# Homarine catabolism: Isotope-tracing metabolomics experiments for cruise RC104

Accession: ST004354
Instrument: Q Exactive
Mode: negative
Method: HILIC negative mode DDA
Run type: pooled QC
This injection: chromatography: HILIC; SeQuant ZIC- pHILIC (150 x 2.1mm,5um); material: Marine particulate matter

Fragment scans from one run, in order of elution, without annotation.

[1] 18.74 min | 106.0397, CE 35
- 64.0180;116
- 65.0133;155
- 76.0783;6
- 79.0288;9
- 106.0398;1000

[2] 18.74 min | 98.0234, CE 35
- 66.0086;25
- 69.9996;20
- 70.0285;32
- 72.9180;22
- 72.9337;27
- 72.9975;18
- 98.0235;1000

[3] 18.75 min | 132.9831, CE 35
- 65.0133;22
- 67.0288;6
- 74.9925;82
- 82.0398;9
- 91.0289;22
- 93.0001;29
- 106.0397;20
- 132.9832;1000

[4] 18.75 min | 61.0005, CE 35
- 60.9918;1000

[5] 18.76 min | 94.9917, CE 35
- 76.9688;1000
- 94.9918;694

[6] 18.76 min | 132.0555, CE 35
- 58.0285;58
- 64.0180;64
- 65.0132;139
- 67.0289;686
- 74.9925;235
- 81.0445;177
- 91.0289;932
- 105.0445;259
- 132.0555;1000

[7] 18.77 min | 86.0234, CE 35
- 52.5859;43
- 52.6813;47
- 62.0601;45
- 66.8571;50
- 68.0129;53
- 69.7441;53
- 72.8173;62
- 86.0235;1000

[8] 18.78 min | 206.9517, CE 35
- 74.9925;12
- 132.9832;60
- 188.9414;7
- 206.9518;1000

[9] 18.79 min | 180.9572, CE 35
- 74.9925;1000
- 140.9645;429
- 158.9752;146

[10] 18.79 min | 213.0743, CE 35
- 63.9612;101
- 64.9690;207
- 65.9684;14
- 92.0493;29
- 93.0526;33
- 136.0427;27
- 137.0464;14
- 141.0005;34
- 142.0041;41
- 147.0998;74
- 148.1123;15
- 149.1154;121
- 157.0152;20
- 213.0779;1000

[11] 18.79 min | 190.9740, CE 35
- 74.9925;9
- 90.9701;19
- 108.0555;6
- 132.9830;14
- 150.9584;19
- 164.9385;61
- 172.9635;5
- 190.9741;1000

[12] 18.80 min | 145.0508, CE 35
- 64.0181;40
- 65.0133;71
- 77.0133;108
- 100.9248;50
- 118.0398;1000
- 145.0509;372

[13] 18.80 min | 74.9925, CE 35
- 59.9660;5
- 74.9925;1000

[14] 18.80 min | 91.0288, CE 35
- 50.0024;223
- 59.9661;47
- 64.0180;30
- 74.9895;390
- 91.0289;1000

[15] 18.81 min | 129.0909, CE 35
- 65.0133;419
- 79.0126;200
- 93.0401;172
- 129.0909;1000

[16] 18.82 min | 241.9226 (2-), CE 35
- 74.9926;601
- 75.9932;88
- 202.9535;182
- 203.4539;115
- 215.9438;281
- 216.4441;179
- 216.9603;254
- 216.9731;114
- 224.9588;105
- 228.9330;1000
- 229.4333;290
- 241.9227;713
- 263.4292;78
- 302.0176;80

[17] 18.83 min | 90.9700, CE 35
- 50.0024;50
- 56.9900;8
- 59.9660;10
- 62.9124;7
- 69.0174;8
- 74.9896;88
- 90.9701;1000

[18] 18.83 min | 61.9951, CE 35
- 60.9919;7
- 61.9871;1000
- 61.9952;410

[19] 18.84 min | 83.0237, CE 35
- 65.0132;10
- 65.9972;5
- 68.0004;7
- 83.0238;1000

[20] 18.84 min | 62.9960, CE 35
- 60.9918;6
- 62.9961;1000

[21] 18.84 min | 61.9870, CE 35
- 60.9919;8
- 61.9871;1000
- 61.9952;427

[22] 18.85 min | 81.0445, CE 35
- 64.0181;51
- 65.0133;159
- 81.0445;1000

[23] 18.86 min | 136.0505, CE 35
- 64.0944;120
- 66.0085;118
- 67.0289;247
- 78.9577;371
- 81.0444;152
- 87.0017;109
- 94.0399;211
- 96.0317;148
- 106.0397;399
- 109.0395;302
- 118.0400;252
- 136.0507;1000

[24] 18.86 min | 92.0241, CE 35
- 50.0024;58
- 65.0133;1000
- 92.0241;625

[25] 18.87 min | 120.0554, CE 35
- 61.9871;18
- 64.0245;8
- 65.0132;33
- 65.9974;13
- 75.9138;11
- 76.0167;10
- 79.0288;32
- 93.0081;24
- 94.9918;76
- 105.0318;11
- 120.0555;1000

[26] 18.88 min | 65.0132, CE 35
- 64.0055;26
- 64.9690;6
- 65.0133;1000

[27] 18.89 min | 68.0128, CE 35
- 50.0024;374
- 65.9973;34
- 68.0129;1000

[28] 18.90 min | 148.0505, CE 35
- 65.0132;72
- 65.9973;44
- 74.9925;1000
- 92.0493;56
- 105.0444;65
- 106.0395;112
- 121.0395;76
- 146.0963;95
- 148.0506;310

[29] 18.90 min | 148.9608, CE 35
- 74.9926;542
- 106.0398;32
- 148.9609;1000

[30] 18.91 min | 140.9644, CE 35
- 63.9612;50
- 74.9925;1000

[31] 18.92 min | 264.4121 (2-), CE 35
- 216.4374;727
- 218.2010;428
- 224.9423;931
- 225.4424;800
- 225.9416;612
- 237.9323;572
- 238.4329;1000
- 238.9314;704
- 250.9230;426
- 251.4224;619
- 251.9210;518
- 260.4268;430
- 290.9223;906
- 308.9320;561

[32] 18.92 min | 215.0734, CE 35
- 65.9570;124
- 66.9648;210
- 74.9925;32
- 93.0527;36
- 138.0385;32
- 142.9963;43
- 143.9997;43
- 144.0081;53
- 147.0998;78
- 148.9609;212
- 149.1156;134
- 174.9405;59
- 192.9509;39
- 215.0736;1000

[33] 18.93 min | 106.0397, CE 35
- 64.0180;101
- 65.0132;138
- 79.0290;12
- 106.0398;1000

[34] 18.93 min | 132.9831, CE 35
- 64.0180;5
- 65.0132;20
- 74.9925;98
- 82.0396;5
- 91.0288;15
- 92.0240;5
- 93.0001;27
- 106.0398;15
- 132.9832;1000

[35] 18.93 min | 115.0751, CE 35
- 59.0126;61
- 71.0125;122
- 71.0489;166
- 73.0395;253
- 74.9925;613
- 75.9399;44
- 75.9627;51
- 88.0179;54
- 89.0132;107
- 97.0279;45
- 115.0752;1000

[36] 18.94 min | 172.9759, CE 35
- 65.0133;46
- 74.9925;481
- 90.9701;134
- 91.0290;45
- 119.0239;40
- 131.0815;288
- 132.0556;98
- 132.9832;1000
- 146.0350;65
- 154.9471;64
- 154.9588;282
- 172.9760;915

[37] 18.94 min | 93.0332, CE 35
- 65.0133;130
- 65.0385;22
- 65.9973;57
- 66.0086;16
- 66.0166;17
- 66.0337;9
- 73.0103;44
- 74.9896;26
- 78.9268;7
- 90.9700;13
- 93.0333;1000

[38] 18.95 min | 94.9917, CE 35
- 76.9688;1000
- 94.9917;732

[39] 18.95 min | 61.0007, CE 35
- 60.9918;1000

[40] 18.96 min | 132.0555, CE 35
- 64.0180;77
- 65.0133;150
- 67.0289;630
- 74.9925;179
- 77.0133;48
- 81.0446;168
- 91.0289;1000
- 105.0446;300
- 132.0557;956

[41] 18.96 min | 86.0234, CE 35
- 54.4316;60
- 54.6587;55
- 57.9498;65
- 58.0984;71
- 64.9180;70
- 72.5559;57
- 72.6115;68
- 75.8446;59
- 84.5225;63
- 86.0235;1000

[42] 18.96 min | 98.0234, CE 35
- 56.9095;20
- 56.9148;19
- 64.0094;22
- 66.0085;24
- 70.0285;23
- 91.8926;21
- 95.8798;19
- 98.0234;1000

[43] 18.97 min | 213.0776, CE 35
- 63.9612;95
- 64.9690;205
- 92.0493;27
- 93.0527;31
- 136.0427;27
- 137.0461;16
- 141.0005;34
- 142.0041;42
- 147.0998;68
- 148.1121;16
- 149.1154;113
- 156.0114;16
- 157.0151;20
- 213.0778;1000

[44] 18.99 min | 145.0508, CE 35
- 64.0180;44
- 65.0132;43
- 77.0132;134
- 118.0399;1000
- 145.0509;434

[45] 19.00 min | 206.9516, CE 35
- 74.9926;12
- 132.9833;67
- 188.9405;6
- 206.9518;1000

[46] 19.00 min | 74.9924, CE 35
- 74.9925;1000

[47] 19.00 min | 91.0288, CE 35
- 50.0024;252
- 59.9659;36
- 64.0179;56
- 65.0133;29
- 72.0325;23
- 74.9894;334
- 91.0289;1000

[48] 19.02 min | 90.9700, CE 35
- 50.0024;66
- 59.9661;12
- 66.9275;8
- 72.8768;7
- 74.9895;101
- 90.9701;1000

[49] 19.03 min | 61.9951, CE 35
- 60.9919;7
- 61.9871;1000
- 61.9952;416

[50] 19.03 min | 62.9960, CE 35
- 60.9919;7
- 62.9961;1000

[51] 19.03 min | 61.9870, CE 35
- 60.9919;8
- 61.9871;1000
- 61.9952;418

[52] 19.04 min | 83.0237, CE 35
- 65.0132;20
- 65.9972;6
- 68.0003;6
- 83.0238;1000

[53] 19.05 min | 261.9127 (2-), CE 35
- 74.9925;273
- 217.2602;401
- 222.9427;222
- 224.9422;226
- 231.9490;183
- 235.9332;343
- 244.9388;286
- 248.9243;229
- 257.9286;1000
- 258.4287;469
- 261.9130;925
- 270.9189;608
- 271.4196;309
- 428.8847;199

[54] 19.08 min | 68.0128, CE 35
- 50.0024;376
- 65.9973;33
- 68.0130;1000

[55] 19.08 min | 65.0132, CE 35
- 64.0054;22
- 65.0132;1000

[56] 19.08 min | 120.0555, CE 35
- 61.9871;13
- 65.0132;47
- 65.9971;14
- 78.0336;9
- 79.0288;37
- 82.1183;9
- 93.0082;11
- 93.0446;12
- 94.9918;95
- 105.0320;14
- 120.0555;1000

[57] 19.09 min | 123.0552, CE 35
- 50.8960;44
- 58.0286;130
- 60.9918;101
- 64.0181;89
- 65.0133;139
- 66.0085;53
- 67.0290;42
- 76.0963;37
- 81.0445;819
- 82.0285;336
- 82.0397;80
- 95.0602;61
- 105.0910;45
- 123.0552;1000

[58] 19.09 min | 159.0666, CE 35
- 65.0133;413
- 74.9926;721
- 76.9902;118
- 78.9176;975
- 89.0132;82
- 90.9701;89
- 91.0289;103
- 93.0527;157
- 106.0398;1000
- 118.0399;286
- 119.0477;181
- 132.0191;66
- 132.0557;613
- 159.0667;741

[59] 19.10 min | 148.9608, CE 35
- 74.9925;593
- 106.0397;32
- 148.9608;1000

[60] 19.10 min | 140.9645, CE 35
- 63.9612;57
- 74.9925;1000
